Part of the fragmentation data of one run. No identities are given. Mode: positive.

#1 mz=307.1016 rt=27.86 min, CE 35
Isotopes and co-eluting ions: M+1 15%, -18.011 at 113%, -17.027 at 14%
Peak m/z & RelativeIntensity \\
145.038 & 249 \\
162.810 & 53 \\
181.045 & 57 \\
218.914 & 34 \\
229.112 & 43 \\
241.006 & 77 \\
247.182 & 53 \\
258.871 & 46 \\
261.048 & 62 \\
271.121 & 214 \\
272.089 & 53 \\
278.867 & 57 \\
288.963 & 1000 \\
290.054 & 105 \\

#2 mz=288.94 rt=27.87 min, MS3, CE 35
Peak m/z & RelativeIntensity \\
126.860 & 479 \\
163.141 & 218 \\
166.932 & 267 \\
175.107 & 649 \\
203.203 & 213 \\
210.939 & 469 \\
213.145 & 216 \\
216.888 & 481 \\
222.851 & 455 \\
225.150 & 216 \\
229.092 & 562 \\
252.947 & 872 \\
270.608 & 441 \\
271.265 & 1000 \\

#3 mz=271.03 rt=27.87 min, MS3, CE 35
Peak m/z & RelativeIntensity \\
96.950 & 402 \\
127.125 & 419 \\
151.180 & 560 \\
161.111 & 147 \\
189.268 & 163 \\
192.994 & 244 \\
203.002 & 157 \\
210.911 & 126 \\
222.839 & 230 \\
225.381 & 498 \\
235.028 & 286 \\
241.049 & 1000 \\
243.121 & 132 \\
252.949 & 881 \\

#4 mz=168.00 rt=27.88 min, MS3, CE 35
Peak m/z & RelativeIntensity \\
109.932 & 1000 \\
121.891 & 50 \\
125.934 & 672 \\
127.015 & 135 \\
137.879 & 181 \\
149.960 & 782 \\

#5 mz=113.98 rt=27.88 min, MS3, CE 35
Peak m/z & RelativeIntensity \\
95.836 & 1000 \\

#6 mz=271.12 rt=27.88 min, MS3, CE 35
Peak m/z & RelativeIntensity \\
126.892 & 477 \\
162.897 & 98 \\
171.161 & 283 \\
183.093 & 174 \\
190.067 & 115 \\
193.108 & 121 \\
211.149 & 434 \\
222.858 & 95 \\
225.057 & 268 \\
235.079 & 343 \\
241.042 & 167 \\
243.084 & 119 \\
253.073 & 1000 \\
254.171 & 83 \\

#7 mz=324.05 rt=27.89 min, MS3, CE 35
Peak m/z & RelativeIntensity \\
192.223 & 55 \\
203.706 & 65 \\
215.724 & 58 \\
227.890 & 39 \\
233.968 & 379 \\
239.894 & 50 \\
246.874 & 44 \\
251.836 & 97 \\
257.709 & 161 \\
263.567 & 39 \\
269.945 & 233 \\
276.159 & 47 \\
287.988 & 913 \\
306.126 & 1000 \\

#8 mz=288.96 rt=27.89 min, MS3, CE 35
Peak m/z & RelativeIntensity \\
125.266 & 248 \\
126.964 & 85 \\
181.194 & 67 \\
213.937 & 175 \\
217.033 & 106 \\
223.337 & 144 \\
225.245 & 86 \\
231.141 & 68 \\
240.938 & 98 \\
242.964 & 130 \\
244.357 & 164 \\
253.139 & 475 \\
261.055 & 481 \\
271.161 & 1000 \\

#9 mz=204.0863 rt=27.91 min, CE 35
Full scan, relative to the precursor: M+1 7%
Peak m/z & RelativeIntensity \\
95.921 & 139 \\
113.979 & 573 \\
125.966 & 266 \\
126.896 & 37 \\
138.001 & 270 \\
143.966 & 100 \\
144.975 & 38 \\
149.924 & 68 \\
156.059 & 213 \\
167.934 & 1000 \\
186.062 & 434 \\

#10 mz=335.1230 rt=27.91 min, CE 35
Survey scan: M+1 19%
Peak m/z & RelativeIntensity \\
257.190 & 480 \\
281.174 & 56 \\
299.220 & 177 \\
317.153 & 1000 \\

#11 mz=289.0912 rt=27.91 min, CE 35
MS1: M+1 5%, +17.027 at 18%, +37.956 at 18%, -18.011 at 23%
Peak m/z & RelativeIntensity \\
126.961 & 464 \\
144.954 & 81 \\
162.970 & 107 \\
169.017 & 61 \\
199.244 & 64 \\
211.078 & 159 \\
222.995 & 76 \\
225.052 & 58 \\
229.113 & 60 \\
235.055 & 47 \\
243.134 & 145 \\
252.982 & 441 \\
271.124 & 1000 \\
280.051 & 235 \\

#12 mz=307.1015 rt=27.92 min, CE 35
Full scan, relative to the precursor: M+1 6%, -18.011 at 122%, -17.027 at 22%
Peak m/z & RelativeIntensity \\
126.952 & 50 \\
145.078 & 285 \\
162.928 & 52 \\
199.055 & 56 \\
228.987 & 76 \\
240.993 & 111 \\
247.091 & 59 \\
253.074 & 71 \\
261.098 & 126 \\
271.052 & 257 \\
272.027 & 89 \\
278.976 & 68 \\
289.039 & 1000 \\
290.028 & 134 \\

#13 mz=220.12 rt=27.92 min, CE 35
Peak m/z & RelativeIntensity \\
89.984 & 228 \\
115.971 & 34 \\
174.083 & 74 \\
184.059 & 238 \\
192.088 & 52 \\
202.065 & 1000 \\

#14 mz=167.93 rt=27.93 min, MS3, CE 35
Peak m/z & RelativeIntensity \\
97.924 & 47 \\
98.898 & 44 \\
110.065 & 976 \\
121.952 & 147 \\
124.150 & 42 \\
125.996 & 900 \\
127.074 & 262 \\
137.948 & 338 \\
139.970 & 51 \\
149.988 & 1000 \\

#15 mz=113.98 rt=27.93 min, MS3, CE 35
Peak m/z & RelativeIntensity \\
95.924 & 1000 \\

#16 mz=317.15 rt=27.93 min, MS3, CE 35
Peak m/z & RelativeIntensity \\
253.099 & 56 \\
255.014 & 38 \\
257.102 & 1000 \\
271.141 & 151 \\
281.107 & 155 \\
287.257 & 175 \\
299.215 & 592 \\

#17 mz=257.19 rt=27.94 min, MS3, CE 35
Peak m/z & RelativeIntensity \\
183.129 & 95 \\
185.218 & 33 \\
211.067 & 1000 \\
221.088 & 459 \\
228.951 & 613 \\
239.132 & 118 \\

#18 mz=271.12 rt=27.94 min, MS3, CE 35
Peak m/z & RelativeIntensity \\
112.887 & 98 \\
126.984 & 214 \\
165.212 & 136 \\
180.912 & 206 \\
193.054 & 98 \\
199.081 & 389 \\
207.056 & 225 \\
209.125 & 131 \\
211.050 & 784 \\
225.352 & 94 \\
235.315 & 311 \\
241.174 & 173 \\
243.180 & 554 \\
253.004 & 1000 \\

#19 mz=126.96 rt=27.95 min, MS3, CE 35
Peak m/z & RelativeIntensity \\
99.089 & 118 \\
108.952 & 1000 \\

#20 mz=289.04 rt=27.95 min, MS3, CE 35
Peak m/z & RelativeIntensity \\
178.848 & 147 \\
200.125 & 142 \\
203.071 & 138 \\
207.247 & 82 \\
214.453 & 103 \\
215.075 & 779 \\
225.001 & 117 \\
235.059 & 166 \\
242.962 & 414 \\
247.450 & 242 \\
253.252 & 415 \\
259.117 & 282 \\
260.931 & 354 \\
271.164 & 1000 \\

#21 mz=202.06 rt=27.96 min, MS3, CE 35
Peak m/z & RelativeIntensity \\
99.987 & 38 \\
115.945 & 172 \\
124.086 & 39 \\
141.963 & 102 \\
155.917 & 31 \\
174.122 & 208 \\
183.984 & 1000 \\

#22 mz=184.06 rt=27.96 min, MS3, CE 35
Peak m/z & RelativeIntensity \\
73.095 & 41 \\
112.844 & 39 \\
123.962 & 337 \\
141.906 & 1000 \\
156.154 & 112 \\
166.050 & 439 \\

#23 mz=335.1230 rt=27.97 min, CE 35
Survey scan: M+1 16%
Peak m/z & RelativeIntensity \\
257.130 & 455 \\
281.143 & 73 \\
287.179 & 36 \\
299.221 & 195 \\
317.163 & 1000 \\

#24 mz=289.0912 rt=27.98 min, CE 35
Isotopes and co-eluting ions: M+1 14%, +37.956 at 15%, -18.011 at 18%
Peak m/z & RelativeIntensity \\
127.019 & 302 \\
145.013 & 68 \\
162.874 & 57 \\
199.177 & 80 \\
200.198 & 63 \\
201.191 & 57 \\
210.983 & 254 \\
217.119 & 79 \\
223.072 & 147 \\
229.194 & 59 \\
240.924 & 89 \\
243.058 & 94 \\
252.974 & 199 \\
271.213 & 1000 \\

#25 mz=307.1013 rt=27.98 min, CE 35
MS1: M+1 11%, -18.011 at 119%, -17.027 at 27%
Peak m/z & RelativeIntensity \\
126.985 & 102 \\
144.973 & 287 \\
198.856 & 71 \\
207.993 & 110 \\
229.106 & 130 \\
241.155 & 84 \\
242.968 & 169 \\
252.788 & 108 \\
261.108 & 215 \\
271.016 & 566 \\
278.817 & 94 \\
289.096 & 1000 \\
290.114 & 163 \\
298.083 & 108 \\

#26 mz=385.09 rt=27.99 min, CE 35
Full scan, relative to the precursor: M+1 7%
Peak m/z & RelativeIntensity \\
252.092 & 300 \\
253.123 & 103 \\
259.000 & 60 \\
264.865 & 35 \\
277.016 & 327 \\
294.978 & 677 \\
306.938 & 56 \\
324.952 & 627 \\
336.837 & 47 \\
349.182 & 390 \\
366.309 & 122 \\
367.038 & 1000 \\
375.664 & 348 \\
376.334 & 77 \\

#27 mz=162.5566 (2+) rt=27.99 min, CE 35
Peak m/z & RelativeIntensity \\
84.874 & 33 \\
96.960 & 45 \\
107.041 & 47 \\
114.974 & 89 \\
116.895 & 603 \\
126.951 & 133 \\
135.029 & 121 \\
144.934 & 1000 \\

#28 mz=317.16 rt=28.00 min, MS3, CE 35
Peak m/z & RelativeIntensity \\
237.134 & 33 \\
253.192 & 83 \\
255.061 & 54 \\
257.113 & 1000 \\
271.160 & 195 \\
281.142 & 222 \\
287.115 & 161 \\
299.132 & 594 \\

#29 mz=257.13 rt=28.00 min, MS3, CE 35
Peak m/z & RelativeIntensity \\
183.130 & 53 \\
184.942 & 43 \\
211.170 & 1000 \\
221.105 & 429 \\
228.051 & 74 \\
229.198 & 434 \\
239.170 & 152 \\

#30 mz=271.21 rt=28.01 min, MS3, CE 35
Peak m/z & RelativeIntensity \\
126.904 & 150 \\
167.030 & 77 \\
189.220 & 66 \\
193.226 & 100 \\
198.977 & 70 \\
204.759 & 122 \\
211.041 & 283 \\
212.161 & 59 \\
224.896 & 340 \\
227.112 & 82 \\
235.164 & 88 \\
241.437 & 58 \\
252.045 & 61 \\
253.119 & 1000 \\

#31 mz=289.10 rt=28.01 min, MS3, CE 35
Peak m/z & RelativeIntensity \\
144.956 & 115 \\
193.143 & 179 \\
211.050 & 112 \\
214.090 & 110 \\
215.162 & 500 \\
216.239 & 85 \\
230.931 & 132 \\
235.314 & 84 \\
243.191 & 191 \\
243.821 & 72 \\
253.033 & 182 \\
259.189 & 152 \\
260.945 & 412 \\
271.159 & 1000 \\

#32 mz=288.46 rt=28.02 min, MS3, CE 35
Peak m/z & RelativeIntensity \\
126.699 & 359 \\
154.760 & 464 \\
214.319 & 782 \\
215.305 & 327 \\
271.434 & 1000 \\

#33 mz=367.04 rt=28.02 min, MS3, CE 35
Peak m/z & RelativeIntensity \\
204.041 & 41 \\
223.153 & 41 \\
277.078 & 83 \\
300.455 & 63 \\
301.064 & 185 \\
307.200 & 60 \\
330.909 & 52 \\
333.933 & 80 \\
337.065 & 144 \\
342.673 & 107 \\
343.771 & 50 \\
349.013 & 1000 \\
357.655 & 268 \\
358.358 & 184 \\

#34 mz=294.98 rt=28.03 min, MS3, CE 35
Peak m/z & RelativeIntensity \\
234.887 & 45 \\
246.622 & 122 \\
259.051 & 105 \\
265.046 & 477 \\
277.152 & 1000 \\
285.485 & 51 \\
286.621 & 69 \\

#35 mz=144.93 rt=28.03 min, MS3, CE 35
Peak m/z & RelativeIntensity \\
71.069 & 192 \\
98.803 & 101 \\
102.900 & 317 \\
114.936 & 124 \\
126.887 & 1000 \\

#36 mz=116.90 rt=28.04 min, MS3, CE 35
Peak m/z & RelativeIntensity \\
68.847 & 688 \\
70.746 & 1000 \\
99.056 & 972 \\

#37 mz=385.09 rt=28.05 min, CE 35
Peak m/z & RelativeIntensity \\
252.132 & 420 \\
253.231 & 80 \\
259.119 & 122 \\
277.013 & 248 \\
289.185 & 31 \\
294.312 & 32 \\
295.008 & 537 \\
307.105 & 35 \\
325.021 & 429 \\
330.931 & 30 \\
336.902 & 35 \\
348.982 & 325 \\
366.990 & 1000 \\
375.831 & 524 \\

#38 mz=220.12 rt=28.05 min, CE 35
Peak m/z & RelativeIntensity \\
89.949 & 238 \\
116.028 & 41 \\
174.097 & 59 \\
184.023 & 282 \\
192.082 & 51 \\
202.060 & 1000 \\

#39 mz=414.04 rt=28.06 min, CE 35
Peak m/z & RelativeIntensity \\
250.994 & 69 \\
294.110 & 261 \\
324.045 & 1000 \\
342.346 & 38 \\
365.452 & 32 \\
378.172 & 100 \\
395.421 & 153 \\
396.219 & 306 \\

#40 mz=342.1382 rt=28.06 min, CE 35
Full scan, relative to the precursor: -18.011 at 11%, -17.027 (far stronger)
Peak m/z & RelativeIntensity \\
164.180 & 138 \\
173.015 & 204 \\
181.128 & 1000 \\
198.849 & 207 \\
252.995 & 541 \\
259.193 & 132 \\
271.028 & 325 \\
288.334 & 300 \\
289.162 & 741 \\
289.991 & 422 \\
297.310 & 117 \\
307.005 & 805 \\
325.169 & 972 \\
326.052 & 518 \\

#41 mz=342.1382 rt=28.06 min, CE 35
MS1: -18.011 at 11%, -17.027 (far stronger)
Peak m/z & RelativeIntensity \\
162.859 & 109 \\
164.072 & 121 \\
246.904 & 49 \\
258.781 & 84 \\
270.991 & 125 \\
288.904 & 510 \\
296.126 & 91 \\
324.252 & 1000 \\
325.125 & 869 \\

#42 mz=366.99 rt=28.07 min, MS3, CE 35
Peak m/z & RelativeIntensity \\
277.017 & 37 \\
300.525 & 71 \\
307.171 & 48 \\
324.892 & 49 \\
331.162 & 59 \\
333.803 & 193 \\
334.612 & 43 \\
337.041 & 110 \\
340.053 & 45 \\
342.802 & 141 \\
348.337 & 69 \\
349.115 & 1000 \\
357.649 & 346 \\
358.310 & 173 \\

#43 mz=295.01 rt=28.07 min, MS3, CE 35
Peak m/z & RelativeIntensity \\
265.170 & 207 \\
277.015 & 1000 \\

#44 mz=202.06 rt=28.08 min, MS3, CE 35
Peak m/z & RelativeIntensity \\
97.974 & 37 \\
115.927 & 102 \\
124.143 & 48 \\
142.001 & 114 \\
166.039 & 32 \\
173.978 & 111 \\
184.045 & 1000 \\

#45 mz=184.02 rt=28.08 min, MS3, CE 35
Peak m/z & RelativeIntensity \\
124.099 & 346 \\
141.955 & 1000 \\
156.031 & 270 \\
166.063 & 371 \\

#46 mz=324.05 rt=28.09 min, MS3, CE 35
Peak m/z & RelativeIntensity \\
204.078 & 59 \\
216.205 & 129 \\
233.940 & 492 \\
240.066 & 77 \\
252.047 & 371 \\
269.856 & 434 \\
288.052 & 1000 \\
306.135 & 622 \\

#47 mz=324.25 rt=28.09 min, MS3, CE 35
Peak m/z & RelativeIntensity \\
145.006 & 54 \\
162.013 & 71 \\
189.916 & 82 \\
278.223 & 286 \\
296.235 & 246 \\
306.294 & 1000 \\
315.263 & 200 \\

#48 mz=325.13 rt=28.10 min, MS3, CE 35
Peak m/z & RelativeIntensity \\
127.251 & 65 \\
163.051 & 132 \\
210.823 & 88 \\
228.958 & 60 \\
253.202 & 65 \\
288.936 & 1000 \\

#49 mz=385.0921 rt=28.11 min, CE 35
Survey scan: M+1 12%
Peak m/z & RelativeIntensity \\
252.073 & 724 \\
253.058 & 222 \\
258.995 & 93 \\
264.875 & 92 \\
276.993 & 327 \\
294.992 & 538 \\
306.959 & 35 \\
325.004 & 474 \\
337.037 & 46 \\
349.056 & 311 \\
358.104 & 34 \\
366.895 & 1000 \\
375.963 & 437 \\

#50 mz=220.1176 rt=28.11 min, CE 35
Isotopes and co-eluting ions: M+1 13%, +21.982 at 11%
Peak m/z & RelativeIntensity \\
89.931 & 230 \\
115.966 & 32 \\
174.084 & 35 \\
184.079 & 261 \\
192.145 & 32 \\
202.127 & 1000 \\

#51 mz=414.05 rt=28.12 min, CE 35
Peak m/z & RelativeIntensity \\
270.197 & 76 \\
293.957 & 91 \\
305.956 & 30 \\
324.068 & 1000 \\
377.954 & 61 \\
395.754 & 151 \\
396.408 & 73 \\

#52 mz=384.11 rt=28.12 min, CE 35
Peak m/z & RelativeIntensity \\
252.102 & 1000 \\
365.113 & 65 \\
366.206 & 102 \\

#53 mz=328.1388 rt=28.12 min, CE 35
Peak m/z & RelativeIntensity \\
177.977 & 182 \\
291.927 & 35 \\
310.160 & 1000 \\

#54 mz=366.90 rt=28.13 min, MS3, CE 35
Peak m/z & RelativeIntensity \\
176.188 & 69 \\
222.130 & 40 \\
277.083 & 80 \\
300.503 & 56 \\
306.913 & 105 \\
319.144 & 40 \\
325.207 & 109 \\
331.194 & 52 \\
333.893 & 396 \\
337.113 & 129 \\
342.887 & 154 \\
348.183 & 238 \\
349.031 & 1000 \\
357.771 & 941 \\

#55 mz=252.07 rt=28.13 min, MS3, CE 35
Peak m/z & RelativeIntensity \\
135.979 & 92 \\
162.065 & 271 \\
188.136 & 71 \\
192.097 & 36 \\
206.071 & 389 \\
234.066 & 1000 \\
235.028 & 111 \\

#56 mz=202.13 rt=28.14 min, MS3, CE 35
Peak m/z & RelativeIntensity \\
97.977 & 36 \\
115.926 & 148 \\
123.927 & 43 \\
141.959 & 126 \\
166.084 & 52 \\
174.049 & 144 \\
184.114 & 1000 \\

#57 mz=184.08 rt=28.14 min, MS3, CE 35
Peak m/z & RelativeIntensity \\
95.058 & 49 \\
124.040 & 278 \\
141.930 & 1000 \\
156.095 & 33 \\
166.114 & 275 \\

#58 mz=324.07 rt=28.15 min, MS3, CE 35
Peak m/z & RelativeIntensity \\
101.378 & 283 \\
203.949 & 146 \\
227.544 & 576 \\
229.971 & 116 \\
233.795 & 802 \\
239.998 & 106 \\
245.666 & 286 \\
254.982 & 512 \\
270.389 & 155 \\
287.174 & 158 \\
287.992 & 1000 \\
305.922 & 730 \\

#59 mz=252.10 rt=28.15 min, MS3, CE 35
Peak m/z & RelativeIntensity \\
136.070 & 129 \\
162.050 & 283 \\
188.161 & 47 \\
206.025 & 336 \\
234.113 & 1000 \\

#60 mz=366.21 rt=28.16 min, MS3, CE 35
Peak m/z & RelativeIntensity \\
175.918 & 42 \\
238.259 & 33 \\
240.145 & 78 \\
286.281 & 49 \\
289.759 & 98 \\
300.134 & 237 \\
311.231 & 43 \\
318.283 & 154 \\
319.955 & 39 \\
322.603 & 93 \\
330.477 & 53 \\
338.486 & 40 \\
348.056 & 1000 \\
348.999 & 83 \\

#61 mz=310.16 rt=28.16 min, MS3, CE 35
Peak m/z & RelativeIntensity \\
120.086 & 51 \\
166.075 & 130 \\
178.030 & 98 \\
264.213 & 239 \\
280.047 & 33 \\
282.104 & 159 \\
292.144 & 1000 \\

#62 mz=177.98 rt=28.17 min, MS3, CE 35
Peak m/z & RelativeIntensity \\
132.083 & 1000 \\

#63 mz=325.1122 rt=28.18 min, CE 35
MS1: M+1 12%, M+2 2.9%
Peak m/z & RelativeIntensity \\
162.929 & 70 \\
163.986 & 43 \\
248.126 & 36 \\
254.050 & 95 \\
260.015 & 131 \\
268.236 & 122 \\
269.218 & 465 \\
270.185 & 54 \\
272.052 & 232 \\
280.065 & 56 \\
289.259 & 240 \\
289.893 & 1000 \\
291.044 & 42 \\
308.013 & 268 \\

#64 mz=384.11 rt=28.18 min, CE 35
Peak m/z & RelativeIntensity \\
252.153 & 1000 \\
365.114 & 38 \\
366.159 & 83 \\

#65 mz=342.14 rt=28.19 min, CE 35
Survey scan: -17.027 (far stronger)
Peak m/z & RelativeIntensity \\
144.951 & 31 \\
162.904 & 90 \\
164.122 & 105 \\
179.953 & 61 \\
216.050 & 43 \\
252.923 & 34 \\
259.082 & 30 \\
271.059 & 80 \\
276.109 & 40 \\
289.014 & 631 \\
296.060 & 51 \\
306.886 & 55 \\
325.041 & 1000 \\

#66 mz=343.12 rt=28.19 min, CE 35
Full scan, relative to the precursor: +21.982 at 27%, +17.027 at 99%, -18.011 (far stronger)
Peak m/z & RelativeIntensity \\
164.053 & 153 \\
181.051 & 386 \\
199.107 & 140 \\
229.143 & 93 \\
253.123 & 139 \\
259.034 & 232 \\
271.049 & 190 \\
288.991 & 526 \\
289.959 & 213 \\
306.926 & 244 \\
324.242 & 260 \\
325.103 & 1000 \\
325.973 & 469 \\
333.737 & 94 \\

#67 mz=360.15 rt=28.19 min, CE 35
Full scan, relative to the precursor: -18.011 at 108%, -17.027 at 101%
Peak m/z & RelativeIntensity \\
126.928 & 35 \\
180.096 & 38 \\
198.035 & 59 \\
212.940 & 45 \\
288.220 & 36 \\
288.964 & 42 \\
316.209 & 43 \\
324.874 & 1000 \\
342.150 & 372 \\
343.018 & 30 \\
348.303 & 37 \\

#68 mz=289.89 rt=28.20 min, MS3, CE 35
Peak m/z & RelativeIntensity \\
122.063 & 503 \\
136.133 & 369 \\
148.052 & 325 \\
164.198 & 680 \\
230.053 & 285 \\
253.963 & 1000 \\
272.036 & 635 \\

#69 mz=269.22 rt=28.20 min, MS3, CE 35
Peak m/z & RelativeIntensity \\
212.095 & 281 \\
213.210 & 1000 \\

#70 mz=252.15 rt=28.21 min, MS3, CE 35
Peak m/z & RelativeIntensity \\
135.981 & 150 \\
162.095 & 203 \\
188.074 & 44 \\
192.084 & 92 \\
205.993 & 486 \\
234.138 & 1000 \\

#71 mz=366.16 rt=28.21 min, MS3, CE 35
Peak m/z & RelativeIntensity \\
176.037 & 56 \\
184.762 & 49 \\
222.413 & 94 \\
234.870 & 54 \\
264.168 & 68 \\
294.307 & 70 \\
299.496 & 47 \\
300.297 & 95 \\
308.120 & 73 \\
318.247 & 279 \\
320.140 & 81 \\
330.195 & 77 \\
333.408 & 45 \\
348.198 & 1000 \\

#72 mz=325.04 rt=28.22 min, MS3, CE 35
Peak m/z & RelativeIntensity \\
258.947 & 142 \\
270.738 & 283 \\
288.945 & 1000 \\

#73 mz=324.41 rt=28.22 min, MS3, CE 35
Peak m/z & RelativeIntensity \\
262.441 & 79 \\
296.178 & 210 \\
306.112 & 1000 \\

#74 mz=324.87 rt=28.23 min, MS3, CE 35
Peak m/z & RelativeIntensity \\
127.087 & 203 \\
144.917 & 471 \\
162.946 & 722 \\
271.173 & 316 \\
289.038 & 1000 \\
296.053 & 86 \\
305.904 & 327 \\

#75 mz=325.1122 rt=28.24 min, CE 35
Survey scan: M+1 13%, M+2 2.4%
Peak m/z & RelativeIntensity \\
126.906 & 36 \\
144.844 & 63 \\
162.939 & 113 \\
253.072 & 50 \\
258.139 & 46 \\
258.909 & 158 \\
268.124 & 197 \\
269.295 & 94 \\
271.017 & 194 \\
288.804 & 1000 \\
306.988 & 99 \\

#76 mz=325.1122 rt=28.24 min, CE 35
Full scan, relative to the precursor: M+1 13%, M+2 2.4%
Peak m/z & RelativeIntensity \\
145.962 & 31 \\
163.964 & 43 \\
254.050 & 56 \\
258.840 & 58 \\
259.938 & 141 \\
268.300 & 97 \\
269.191 & 365 \\
270.267 & 51 \\
271.951 & 308 \\
280.298 & 32 \\
290.040 & 1000 \\
291.065 & 40 \\
308.080 & 250 \\

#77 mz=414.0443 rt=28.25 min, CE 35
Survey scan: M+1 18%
Peak m/z & RelativeIntensity \\
276.310 & 98 \\
294.047 & 173 \\
295.130 & 182 \\
315.231 & 71 \\
324.175 & 441 \\
325.029 & 1000 \\
328.918 & 55 \\
354.969 & 46 \\
360.299 & 49 \\
379.200 & 129 \\
396.286 & 348 \\
397.110 & 376 \\
405.445 & 86 \\
406.078 & 48 \\

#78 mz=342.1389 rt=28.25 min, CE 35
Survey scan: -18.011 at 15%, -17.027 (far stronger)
Peak m/z & RelativeIntensity \\
181.051 & 290 \\
198.890 & 129 \\
217.069 & 160 \\
252.183 & 81 \\
253.022 & 209 \\
258.795 & 184 \\
271.071 & 192 \\
289.124 & 214 \\
299.368 & 136 \\
307.098 & 205 \\
312.950 & 81 \\
315.194 & 76 \\
325.190 & 1000 \\
326.235 & 483 \\

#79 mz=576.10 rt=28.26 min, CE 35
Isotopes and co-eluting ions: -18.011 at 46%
Peak m/z & RelativeIntensity \\
190.947 & 147 \\
270.238 & 134 \\
292.981 & 194 \\
369.250 & 141 \\
395.387 & 315 \\
443.416 & 194 \\
460.071 & 128 \\
486.047 & 546 \\
515.287 & 124 \\
525.075 & 131 \\
527.309 & 216 \\
540.715 & 140 \\
557.331 & 1000 \\
558.239 & 879 \\

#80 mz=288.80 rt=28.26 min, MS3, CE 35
Peak m/z & RelativeIntensity \\
126.981 & 466 \\
134.800 & 609 \\
163.129 & 813 \\
176.908 & 1000 \\
192.955 & 687 \\
196.927 & 216 \\
199.162 & 534 \\
203.032 & 483 \\
204.095 & 266 \\
225.180 & 612 \\
229.052 & 520 \\
252.914 & 455 \\
270.022 & 574 \\
271.387 & 357 \\

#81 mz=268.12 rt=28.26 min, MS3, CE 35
Peak m/z & RelativeIntensity \\
212.051 & 1000 \\
252.213 & 80 \\

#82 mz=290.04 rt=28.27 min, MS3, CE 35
Peak m/z & RelativeIntensity \\
139.072 & 387 \\
166.074 & 236 \\
202.446 & 414 \\
212.128 & 128 \\
226.186 & 367 \\
229.788 & 271 \\
244.063 & 728 \\
253.976 & 669 \\
272.118 & 1000 \\

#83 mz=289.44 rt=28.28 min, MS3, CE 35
Peak m/z & RelativeIntensity \\
226.211 & 432 \\
230.242 & 1000 \\
254.051 & 557 \\

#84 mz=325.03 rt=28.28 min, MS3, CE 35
Peak m/z & RelativeIntensity \\
288.889 & 1000 \\

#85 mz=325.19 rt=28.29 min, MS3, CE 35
Peak m/z & RelativeIntensity \\
189.628 & 112 \\
209.955 & 45 \\
217.213 & 336 \\
259.183 & 325 \\
265.205 & 98 \\
269.342 & 419 \\
271.033 & 831 \\
277.063 & 126 \\
289.199 & 736 \\
306.973 & 210 \\
316.255 & 1000 \\

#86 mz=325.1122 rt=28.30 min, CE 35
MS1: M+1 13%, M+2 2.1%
Peak m/z & RelativeIntensity \\
126.892 & 43 \\
144.934 & 110 \\
162.827 & 89 \\
247.025 & 45 \\
252.954 & 84 \\
258.119 & 75 \\
258.959 & 132 \\
268.206 & 151 \\
269.163 & 111 \\
271.024 & 226 \\
289.068 & 1000 \\
307.094 & 136 \\

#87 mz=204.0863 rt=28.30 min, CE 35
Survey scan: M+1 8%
Peak m/z & RelativeIntensity \\
95.920 & 157 \\
113.954 & 622 \\
125.909 & 260 \\
126.995 & 42 \\
137.927 & 270 \\
143.973 & 127 \\
150.030 & 97 \\
156.025 & 246 \\
167.965 & 1000 \\
185.998 & 391 \\

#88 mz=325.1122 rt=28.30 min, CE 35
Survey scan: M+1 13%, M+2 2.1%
Peak m/z & RelativeIntensity \\
162.836 & 124 \\
163.851 & 76 \\
211.132 & 57 \\
258.926 & 63 \\
259.884 & 125 \\
268.230 & 168 \\
269.193 & 756 \\
270.238 & 194 \\
271.937 & 307 \\
280.113 & 71 \\
288.818 & 71 \\
289.875 & 1000 \\
291.142 & 60 \\
308.123 & 406 \\

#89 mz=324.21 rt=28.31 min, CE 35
Peak m/z & RelativeIntensity \\
212.105 & 32 \\
268.157 & 1000 \\
288.049 & 32 \\
306.200 & 130 \\

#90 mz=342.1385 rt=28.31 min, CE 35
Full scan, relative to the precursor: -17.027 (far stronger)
Peak m/z & RelativeIntensity \\
164.195 & 119 \\
180.011 & 45 \\
252.300 & 34 \\
259.086 & 43 \\
271.049 & 108 \\
288.272 & 55 \\
289.008 & 480 \\
296.049 & 42 \\
306.701 & 101 \\
324.215 & 322 \\
325.051 & 1000 \\

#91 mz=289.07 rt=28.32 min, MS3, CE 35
Peak m/z & RelativeIntensity \\
127.051 & 142 \\
135.034 & 162 \\
144.747 & 159 \\
150.964 & 82 \\
168.768 & 74 \\
170.807 & 93 \\
195.059 & 99 \\
199.165 & 139 \\
210.865 & 113 \\
213.016 & 69 \\
222.997 & 101 \\
253.072 & 974 \\
261.047 & 99 \\
271.138 & 1000 \\

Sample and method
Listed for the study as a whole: food metagenome, blank sample
Mass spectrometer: LTQ-FT (Thermo Fisher Scientific)
Run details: organism: food metagenome; food: Honey
Dataset: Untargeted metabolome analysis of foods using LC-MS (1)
